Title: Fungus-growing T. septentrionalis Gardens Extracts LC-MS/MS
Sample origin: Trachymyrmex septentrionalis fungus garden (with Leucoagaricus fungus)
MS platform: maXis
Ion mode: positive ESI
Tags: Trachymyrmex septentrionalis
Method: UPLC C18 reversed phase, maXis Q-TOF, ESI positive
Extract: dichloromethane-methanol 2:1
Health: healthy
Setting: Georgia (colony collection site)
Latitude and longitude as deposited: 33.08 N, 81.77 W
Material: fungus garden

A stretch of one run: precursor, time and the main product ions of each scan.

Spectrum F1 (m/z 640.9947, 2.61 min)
(130.987, 1560)
(195.079, 905)
(201.081, 641)
(254.158, 682)
(323.120, 961)
(343.071, 891)
(346.816, 766)
(351.004, 807)
(371.240, 571)
(392.042, 738)
(454.851, 780)
(462.172, 1267)
(474.020, 599)
(519.961, 1031)
(524.998, 627)
(529.871, 585)
(540.011, 1184)
(561.015, 668)
(582.022, 2229)
(602.028, 9999)
(602.195, 821)
(603.050, 2771)
(604.008, 571)
(621.994, 1031)
(622.034, 738)
(637.960, 752)

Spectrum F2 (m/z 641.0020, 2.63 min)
(241.917, 594)
(299.983, 1042)
(308.988, 541)
(317.987, 950)
(325.175, 844)
(372.231, 646)
(385.966, 673)
(414.946, 1081)
(455.972, 818)
(458.963, 871)
(488.962, 792)
(518.013, 660)
(521.995, 726)
(557.960, 699)
(582.720, 1135)
(601.904, 805)
(601.970, 3813)
(602.023, 9999)
(602.114, 792)
(602.955, 660)
(603.009, 778)
(603.465, 356)
(605.015, 594)
(606.265, 844)
(617.910, 475)
(635.002, 660)
(640.997, 2163)

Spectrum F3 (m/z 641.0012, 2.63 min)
(165.949, 571)
(227.087, 752)
(264.042, 552)
(269.097, 752)
(301.255, 542)
(348.004, 1266)
(357.885, 628)
(370.957, 704)
(394.198, 894)
(401.107, 695)
(434.007, 790)
(435.243, 523)
(455.971, 894)
(477.964, 761)
(490.028, 533)
(502.172, 523)
(504.569, 837)
(507.671, 533)
(527.881, 590)
(539.999, 695)
(577.074, 609)
(581.921, 676)
(582.045, 856)
(583.025, 837)
(601.608, 514)
(601.880, 542)
(602.026, 9999)
(602.134, 809)
(602.188, 1066)
(603.000, 590)
(603.060, 1332)
(638.074, 504)
(641.006, 2844)

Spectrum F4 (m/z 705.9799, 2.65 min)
(258.047, 1070)
(370.053, 1052)
(371.983, 1529)
(436.983, 1090)
(441.507, 593)
(449.031, 898)
(453.951, 1280)
(460.944, 574)
(470.156, 861)
(493.090, 1529)
(518.234, 1033)
(526.845, 1013)
(531.747, 1280)
(549.958, 1338)
(566.894, 746)
(582.060, 1147)
(601.889, 879)
(601.967, 1090)
(602.007, 4360)
(602.081, 861)
(603.023, 1147)
(607.481, 1013)
(622.023, 1205)
(644.037, 8930)
(645.024, 1147)
(703.918, 1070)
(705.985, 9999)

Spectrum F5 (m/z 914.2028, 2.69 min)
(160.997, 1616)
(204.080, 1300)
(223.089, 951)
(288.078, 1648)
(290.856, 1094)
(291.147, 682)
(293.126, 586)
(293.174, 9999)
(293.232, 1316)
(294.132, 2456)
(294.180, 1505)
(294.229, 428)
(378.979, 713)
(454.786, 523)
(461.384, 586)
(492.819, 1188)
(511.821, 1220)
(540.102, 729)
(560.846, 903)
(644.023, 1743)
(644.977, 1030)
(689.806, 650)
(709.925, 1110)
(724.012, 745)
(786.875, 951)
(812.037, 1014)
(845.143, 650)
(864.675, 1348)
(885.885, 555)

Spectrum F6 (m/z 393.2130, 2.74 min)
(149.014, 1476)
(167.027, 1045)
(172.029, 861)
(186.948, 1516)
(229.927, 1742)
(254.917, 984)
(279.957, 553)
(283.032, 2152)
(304.981, 1394)
(307.191, 1352)
(318.977, 2069)
(329.936, 1373)
(355.940, 820)
(355.963, 2171)
(373.954, 2849)
(393.212, 9999)

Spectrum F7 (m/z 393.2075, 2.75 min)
(99.039, 1075)
(197.996, 590)
(207.112, 329)
(232.032, 852)
(232.861, 532)
(245.926, 416)
(249.016, 455)
(250.090, 1016)
(270.881, 465)
(279.976, 852)
(288.992, 716)
(310.991, 939)
(311.927, 629)
(313.972, 619)
(329.954, 319)
(338.946, 358)
(346.949, 542)
(389.650, 426)
(393.208, 9999)

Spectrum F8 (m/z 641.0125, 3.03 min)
(232.915, 665)
(244.058, 539)
(279.996, 904)
(287.950, 558)
(301.207, 399)
(315.075, 432)
(349.884, 399)
(370.018, 532)
(406.142, 558)
(436.064, 372)
(470.213, 379)
(477.983, 439)
(485.295, 372)
(488.954, 412)
(497.985, 406)
(498.975, 392)
(512.084, 618)
(517.971, 425)
(518.013, 1350)
(521.984, 412)
(540.013, 386)
(548.222, 432)
(582.039, 1437)
(583.026, 1004)
(599.976, 558)
(601.725, 452)
(602.024, 9999)
(603.030, 1522)
(641.006, 1236)

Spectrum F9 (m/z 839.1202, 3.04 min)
(171.095, 556)
(218.053, 1539)
(218.119, 9999)
(219.112, 1214)
(219.132, 2203)
(220.141, 426)
(250.955, 564)
(271.166, 672)
(451.522, 448)
(522.906, 462)
(523.809, 636)
(537.181, 318)
(589.207, 274)
(644.069, 318)
(753.025, 202)
(762.007, 354)
(775.930, 347)
(806.996, 311)
(837.501, 354)

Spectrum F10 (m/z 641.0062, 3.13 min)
(162.920, 1898)
(289.360, 853)
(298.004, 2047)
(320.098, 1514)
(324.994, 1493)
(331.961, 1684)
(429.150, 1130)
(452.869, 831)
(452.943, 1620)
(467.242, 1194)
(479.088, 1578)
(517.982, 2793)
(518.004, 2815)
(522.992, 1002)
(530.261, 1407)
(532.734, 1279)
(539.990, 1300)
(545.041, 1109)
(582.042, 3112)
(583.034, 1599)
(583.937, 1215)
(602.005, 9999)
(602.030, 8549)
(602.991, 2004)
(603.040, 6205)
(630.989, 2751)
(631.493, 1258)

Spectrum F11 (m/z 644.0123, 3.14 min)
(176.899, 995)
(187.965, 851)
(217.990, 1169)
(325.259, 1053)
(333.930, 851)
(367.080, 1183)
(368.828, 1053)
(369.996, 1154)
(373.946, 967)
(373.977, 938)
(405.070, 664)
(432.942, 1400)
(456.007, 1673)
(470.832, 967)
(477.990, 793)
(510.679, 1169)
(513.912, 707)
(518.023, 1847)
(519.950, 866)
(528.658, 635)
(540.000, 1227)
(540.853, 866)
(561.995, 1097)
(562.039, 1227)
(582.019, 851)
(601.170, 779)
(601.946, 895)
(602.021, 9999)
(603.024, 2063)
(604.051, 548)
(604.996, 1010)
(620.986, 563)
(639.979, 1212)
(640.019, 851)
(642.006, 823)
(644.008, 7563)

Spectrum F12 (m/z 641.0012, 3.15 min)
(125.049, 1565)
(183.148, 1183)
(211.151, 1043)
(296.933, 853)
(343.076, 1005)
(379.163, 853)
(385.970, 649)
(391.962, 1349)
(396.952, 903)
(405.103, 967)
(427.238, 662)
(441.201, 509)
(471.826, 967)
(484.800, 585)
(487.032, 649)
(494.572, 674)
(495.742, 725)
(507.783, 496)
(514.172, 865)
(522.809, 992)
(540.165, 840)
(545.190, 560)
(560.221, 1260)
(562.008, 751)
(579.051, 572)
(579.884, 662)
(582.080, 509)
(583.013, 814)
(602.016, 9999)
(602.997, 1387)
(603.036, 1005)
(614.194, 1272)
(619.987, 751)

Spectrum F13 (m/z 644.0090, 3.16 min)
(193.849, 854)
(227.890, 921)
(248.977, 1423)
(250.910, 938)
(281.056, 1273)
(290.014, 871)
(304.957, 1240)
(311.945, 1390)
(334.925, 1273)
(350.963, 1005)
(375.933, 1222)
(393.977, 938)
(395.010, 1323)
(399.267, 972)
(414.949, 871)
(453.997, 1457)
(455.986, 1390)
(457.984, 904)
(464.939, 972)
(491.092, 1206)
(507.784, 871)
(515.076, 938)
(518.990, 1625)
(536.856, 888)
(539.992, 2261)
(541.999, 1507)
(561.962, 1474)
(563.000, 1005)
(582.005, 3584)
(583.443, 871)
(599.927, 1122)
(602.016, 9999)
(603.029, 1959)
(639.965, 1122)
(641.967, 1457)
(644.001, 8510)

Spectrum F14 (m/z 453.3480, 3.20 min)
(100.115, 6213)
(106.036, 1444)
(115.939, 1475)
(117.132, 1553)
(140.046, 1381)
(140.075, 1271)
(182.150, 1444)
(185.148, 1459)
(209.151, 5540)
(209.174, 1586)
(210.144, 9999)
(211.133, 1774)
(226.158, 1130)
(226.193, 4033)
(227.147, 1444)
(227.173, 2809)
(228.093, 1381)
(228.203, 1319)
(233.156, 1586)
(252.913, 1302)
(254.104, 1334)
(271.970, 1538)
(281.082, 1569)
(326.261, 3483)
(327.286, 1287)
(327.308, 1193)
(335.255, 1553)
(336.231, 2355)
(343.313, 1177)
(354.257, 1255)
(390.339, 1161)
(417.309, 1586)
(435.186, 1208)
(435.287, 1978)
(435.324, 4521)
(436.340, 1586)

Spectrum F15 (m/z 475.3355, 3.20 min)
(146.988, 7390)
(162.100, 6736)
(167.076, 8476)
(170.037, 8692)
(184.049, 9237)
(212.058, 8368)
(281.167, 8260)
(287.961, 5866)
(322.120, 9999)
(348.932, 6844)
(431.176, 6520)

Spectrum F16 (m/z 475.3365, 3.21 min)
(158.995, 5155)
(161.150, 5979)
(177.038, 6392)
(209.098, 5774)
(224.945, 8351)
(233.135, 7524)
(239.087, 7114)
(263.031, 9072)
(287.172, 7219)
(296.046, 5774)
(299.979, 7424)
(302.808, 5463)
(320.885, 9999)
(341.004, 7424)
(357.001, 4950)
(377.118, 5463)

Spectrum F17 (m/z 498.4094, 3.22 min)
(98.991, 1871)
(175.095, 1178)
(182.160, 1543)
(183.146, 1369)
(209.170, 1456)
(210.133, 3742)
(210.159, 7519)
(212.159, 1664)
(226.188, 953)
(228.188, 468)
(239.845, 503)
(253.816, 884)
(313.090, 1543)
(326.269, 1351)
(336.242, 780)
(337.280, 572)
(349.017, 1127)
(381.874, 1577)
(385.748, 1074)
(392.974, 1178)
(402.891, 1178)
(407.046, 849)
(414.990, 1057)
(435.341, 5942)
(436.332, 918)
(436.382, 676)
(441.910, 1525)
(453.285, 693)
(453.331, 9999)
(453.448, 1283)
(454.349, 3796)
(455.342, 901)

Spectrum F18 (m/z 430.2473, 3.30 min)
(115.037, 3828)
(123.121, 1669)
(124.124, 755)
(139.984, 1258)
(159.065, 7167)
(160.075, 1166)
(188.114, 1205)
(190.049, 1616)
(199.879, 569)
(212.996, 688)
(216.131, 9999)
(217.140, 3020)
(229.912, 755)
(242.139, 2568)
(261.071, 1073)
(281.892, 729)
(295.092, 887)
(298.169, 953)
(313.210, 715)
(341.869, 861)
(343.189, 980)
(381.142, 940)

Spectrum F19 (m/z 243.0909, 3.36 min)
(116.047, 1031)
(131.062, 1011)
(143.060, 460)
(145.073, 1471)
(157.072, 771)
(170.070, 5375)
(172.085, 9999)
(172.136, 991)
(173.064, 601)
(173.085, 881)
(173.115, 791)
(182.083, 1001)
(190.185, 871)
(198.065, 6196)
(198.131, 741)
(199.063, 731)
(199.084, 731)
(200.079, 1101)
(216.045, 561)
(216.075, 4304)

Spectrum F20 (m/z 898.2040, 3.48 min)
(109.030, 352)
(153.189, 284)
(218.035, 362)
(218.125, 1272)
(219.137, 227)
(277.102, 316)
(277.176, 9999)
(278.059, 341)
(278.143, 1639)
(278.188, 1561)
(279.092, 517)
(279.187, 719)
(280.207, 481)
(368.905, 290)
(377.016, 305)
(450.320, 238)
(471.048, 274)
(496.725, 393)
(586.158, 548)
(590.162, 320)
(632.210, 243)
(643.864, 548)
(643.935, 646)
(644.016, 1566)
(644.999, 465)
(675.918, 290)
(678.848, 227)
(714.793, 362)
(756.589, 357)
(762.020, 336)
(777.285, 243)
(802.230, 300)
(832.585, 248)
(836.198, 393)
(843.871, 403)
(863.870, 227)

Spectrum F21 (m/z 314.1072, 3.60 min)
(105.040, 1930)
(105.068, 2348)
(106.072, 1057)
(119.041, 1040)
(123.042, 1393)
(130.064, 939)
(149.000, 1258)
(163.037, 1677)
(166.021, 1376)
(166.067, 1107)
(187.112, 1107)
(191.083, 705)
(221.030, 1426)
(232.909, 872)
(248.885, 1896)
(250.083, 1091)
(250.991, 822)
(251.061, 1510)
(251.111, 1359)
(263.087, 1291)
(268.060, 2834)
(268.095, 9999)
(269.051, 1225)
(269.094, 5000)
(270.089, 822)
(281.739, 806)
(312.330, 788)

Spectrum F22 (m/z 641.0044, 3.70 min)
(105.975, 2514)
(177.113, 936)
(321.115, 736)
(331.947, 1196)
(356.988, 1442)
(392.883, 675)
(395.003, 1579)
(400.103, 675)
(404.001, 1104)
(416.866, 874)
(433.988, 690)
(438.818, 997)
(442.987, 889)
(455.995, 843)
(513.212, 568)
(518.018, 521)
(540.888, 552)
(549.018, 767)
(551.886, 506)
(559.131, 1242)
(562.028, 798)
(572.224, 751)
(579.927, 1074)
(582.020, 1595)
(582.065, 828)
(591.018, 506)
(600.979, 1350)
(601.904, 997)
(602.035, 9999)
(602.994, 798)
(603.041, 2776)
(604.048, 1841)
(606.289, 660)
(619.967, 552)
(634.904, 506)

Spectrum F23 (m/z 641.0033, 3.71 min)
(141.069, 1444)
(156.974, 859)
(196.065, 1170)
(221.107, 2230)
(222.880, 933)
(235.086, 804)
(239.061, 987)
(251.930, 969)
(276.038, 1023)
(299.200, 1152)
(343.181, 1810)
(347.017, 1937)
(412.914, 987)
(421.112, 1133)
(480.975, 731)
(498.141, 1407)
(507.198, 1097)
(508.868, 713)
(509.046, 676)
(519.230, 1188)
(522.009, 1170)
(525.039, 1444)
(538.010, 676)
(562.001, 1225)
(577.275, 1810)
(599.950, 1664)
(599.990, 1243)
(602.028, 9999)
(603.034, 3327)
(620.916, 640)
(623.046, 731)

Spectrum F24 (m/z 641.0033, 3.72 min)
(185.028, 1443)
(248.946, 1876)
(278.945, 1278)
(305.191, 1092)
(316.256, 845)
(334.837, 969)
(337.103, 1422)
(356.904, 928)
(377.077, 1774)
(382.120, 2041)
(383.084, 1237)
(397.751, 1588)
(410.861, 1196)
(413.963, 1319)
(446.801, 1361)
(460.895, 1999)
(475.991, 1216)
(503.966, 1216)
(516.169, 2165)
(518.020, 1299)
(518.060, 1628)
(528.045, 1340)
(537.206, 1155)
(541.068, 1382)
(580.123, 1052)
(581.218, 1546)
(583.007, 948)
(583.042, 1340)
(601.277, 1092)
(602.012, 9999)
(602.056, 3691)
(602.170, 1484)
(603.017, 2658)
(615.953, 1278)
(638.264, 825)
(639.202, 1319)

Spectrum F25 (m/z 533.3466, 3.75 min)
(115.076, 873)
(131.088, 707)
(133.085, 9999)
(134.073, 834)
(134.090, 1001)
(145.119, 1030)
(152.861, 520)
(164.985, 893)
(175.078, 540)
(177.116, 4023)
(178.085, 618)
(178.114, 697)
(188.090, 1020)
(194.960, 1011)
(199.127, 834)
(200.120, 952)
(201.132, 1177)
(202.981, 903)
(232.132, 1020)
(242.187, 687)
(270.121, 500)
(283.165, 451)
(303.957, 883)
(309.191, 1148)
(327.213, 510)
(330.110, 510)
(337.977, 697)
(345.160, 520)
(386.217, 569)
(390.936, 726)
(395.224, 481)
(450.975, 510)
(473.072, 540)
(516.168, 520)
(523.292, 520)
(527.299, 1109)

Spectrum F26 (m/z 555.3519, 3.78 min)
(102.057, 1455)
(113.058, 1213)
(117.090, 2910)
(124.078, 1084)
(131.062, 1084)
(133.081, 9999)
(133.129, 1099)
(134.076, 1255)
(134.104, 1526)
(146.086, 2125)
(166.095, 1327)
(175.100, 1769)
(177.109, 7504)
(178.115, 1369)
(201.108, 1141)
(240.988, 970)
(265.161, 1113)
(265.184, 1027)
(300.881, 1227)
(319.209, 1312)
(327.187, 1312)
(350.881, 756)
(356.047, 970)
(383.045, 1084)
(428.854, 1327)
(448.262, 998)
(455.147, 1012)
(479.055, 756)
(480.235, 1512)
(497.217, 956)
(514.961, 1213)
(519.227, 870)
(527.306, 770)
(530.352, 1568)
(552.265, 956)

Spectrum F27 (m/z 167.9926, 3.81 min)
(107.986, 555)
(108.002, 1215)
(109.006, 1561)
(110.018, 1487)
(114.122, 345)
(124.014, 2837)
(132.997, 469)
(134.013, 364)
(135.012, 9999)
(135.107, 765)
(136.020, 2461)
(137.010, 444)
(140.977, 389)
(167.992, 6938)

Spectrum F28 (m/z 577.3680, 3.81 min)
(131.044, 774)
(133.082, 9999)
(134.083, 657)
(144.075, 1431)
(155.106, 1477)
(176.099, 961)
(177.114, 5556)
(179.130, 1137)
(193.076, 973)
(213.120, 938)
(221.140, 2861)
(235.105, 657)
(239.139, 856)
(255.062, 950)
(260.916, 914)
(261.126, 903)
(265.170, 1454)
(277.941, 644)
(286.976, 774)
(290.968, 832)
(309.203, 1313)
(332.866, 914)
(357.067, 668)
(360.175, 1360)
(397.251, 997)
(402.776, 1055)
(413.485, 1067)
(415.212, 774)
(416.731, 1078)
(442.296, 691)
(477.939, 867)
(485.296, 738)
(502.227, 867)
(507.269, 914)
(570.352, 750)
(575.269, 738)

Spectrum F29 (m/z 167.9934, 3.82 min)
(109.008, 4963)
(110.014, 1833)
(110.921, 718)
(123.092, 765)
(124.018, 3025)
(133.995, 822)
(135.008, 9999)
(136.019, 3894)
(137.012, 1238)

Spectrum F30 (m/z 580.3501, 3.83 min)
(117.085, 1460)
(133.086, 9999)
(134.082, 828)
(146.099, 2287)
(155.098, 2190)
(159.084, 1282)
(166.077, 2229)
(177.116, 4792)
(193.080, 1617)
(212.069, 887)
(221.143, 2466)
(243.112, 1499)
(248.993, 2425)
(283.157, 1874)
(332.182, 1557)
(375.156, 730)
(377.023, 966)
(416.279, 1183)
(418.894, 2485)
(439.251, 1460)
(472.795, 1676)
(519.060, 1203)
(520.968, 671)
(535.802, 1144)
(546.209, 1084)
(562.195, 1479)
(577.349, 809)
